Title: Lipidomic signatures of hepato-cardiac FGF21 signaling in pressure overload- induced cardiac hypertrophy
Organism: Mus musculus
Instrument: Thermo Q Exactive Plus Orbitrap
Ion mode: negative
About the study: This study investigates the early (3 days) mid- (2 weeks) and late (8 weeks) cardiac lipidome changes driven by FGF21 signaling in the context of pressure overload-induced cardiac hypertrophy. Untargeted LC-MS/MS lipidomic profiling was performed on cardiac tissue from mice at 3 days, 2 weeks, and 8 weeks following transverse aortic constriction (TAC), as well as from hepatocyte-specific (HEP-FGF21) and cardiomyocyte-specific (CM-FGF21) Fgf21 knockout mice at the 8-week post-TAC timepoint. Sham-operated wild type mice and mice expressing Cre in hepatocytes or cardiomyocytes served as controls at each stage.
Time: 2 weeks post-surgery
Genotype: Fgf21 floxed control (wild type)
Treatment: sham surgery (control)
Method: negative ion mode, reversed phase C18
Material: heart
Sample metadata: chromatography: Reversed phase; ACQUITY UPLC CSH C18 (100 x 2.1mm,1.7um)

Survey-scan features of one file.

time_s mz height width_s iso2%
699 743.5981 2.7e5 13 -
699 909.6341 7.7e4 14 -
699 255.0062 6.6e4 170 -
700 952.5593 3.4e5 14 21
700 491.0341 6.7e4 85 -
700 951.5604 2.2e5 16 -
700 820.6195 1.0e5 16 -
700 547.0218 8.1e4 246 -
701 917.6074 2.8e5 15 -
701 743.6124 2.2e5 13 -
701 932.6400 1.4e5 11 -
701 871.6169 1.4e5 14 -
701 187.9772 1.4e5 52 -
701 775.5145 1.0e5 11 -
701 245.0042 8.4e4 12 -
701 527.0153 6.3e4 113 -
702 880.4815 2.0e5 10 -
702 927.4959 1.5e5 12 -
702 335.0142 6.4e4 154 -
703 744.6015 1.6e5 10 -
703 831.6522 8.9e4 17 -
704 793.6003 1.1e5 15 -
705 924.4927 1.9e5 12 -
705 159.9776 1.8e5 70 -
705 756.5560 1.1e5 16 -
706 929.4849 1.7e5 12 -
706 230.9882 7.8e4 6 -
707 817.6170 2.7e5 19 -
707 827.6209 1.1e5 10 -
707 229.0090 1.1e5 211 -
707 915.4615 9.3e4 10 -
707 507.0285 6.9e4 66 -
708 844.5489 7.6e4 14 -
708 889.4912 7.6e4 18 -
709 321.0184 8.4e4 154 -
710 802.5778 1.4e5 13 -
710 257.0053 8.3e4 129 -
710 818.6200 7.5e4 20 -
711 962.6801 7.4e4 11 -
711 230.9880 6.3e4 3 -
713 258.9010 3.2e5 13 -
713 874.5807 6.9e4 12 -
714 954.5241 8.9e4 11 -
714 920.5706 7.7e4 14 -
715 955.5229 1.6e5 13 -
715 230.9879 7.7e4 4 -
715 395.0154 7.1e4 143 -
715 199.8503 6.8e4 15 -
715 343.8535 1.4e5 41 -
715 212.9974 9.1e4 29 -
716 212.9102 2.4e5 16 -
716 201.8582 2.3e5 12 -
716 215.8454 1.4e5 12 -
716 198.8636 1.2e5 13 -
717 702.5459 2.3e5 17 -
717 314.8611 1.1e5 16 -
717 245.0043 9.9e4 10 -
717 359.8463 7.8e4 10 -
717 259.9011 6.8e4 14 -
717 233.0040 1.3e5 93 -
717 301.0120 7.4e4 81 -
719 909.6448 1.2e5 11 -
720 341.8581 3.1e5 67 -
720 332.8274 1.2e5 13 -
720 298.8658 6.6e4 18 -
720 794.5733 1.2e5 10 -
720 212.9974 1.0e5 13 -
721 264.9910 7.4e4 158 -
721 336.9937 7.1e4 135 -
722 340.8601 1.4e5 39 -
723 173.9251 1.4e5 71 -
723 371.0152 8.7e4 120 -
723 405.0174 1.2e5 249 -
723 305.0233 1.0e5 186 -
723 230.9882 7.1e4 11 -
725 223.0195 7.2e4 216 -
725 274.9961 6.6e4 127 -
727 397.0309 9.7e4 24 -
727 381.0001 6.5e4 28 -
727 946.5860 1.8e5 29 -
727 980.5399 1.7e5 32 -
727 230.9880 7.9e4 5 -
727 399.0269 6.5e4 191 -
727 1004.5914 6.3e4 14 -
728 982.5401 1.9e5 30 -
728 559.0218 6.7e4 156 -
729 365.0248 8.9e4 67 -
729 874.4768 1.3e5 14 -
730 894.6250 9.9e4 16 -
730 445.0122 7.1e4 119 -
730 794.5334 6.7e4 13 -
731 754.5677 1.3e5 13 -
731 947.5890 9.5e4 28 -
731 248.9992 6.8e4 103 -
732 836.6204 8.7e4 27 -
733 769.6147 1.0e5 10 -
734 981.5385 2.9e5 31 -
734 773.5901 7.2e4 31 -
734 943.6222 6.3e4 10 -
734 978.5755 8.3e4 16 -
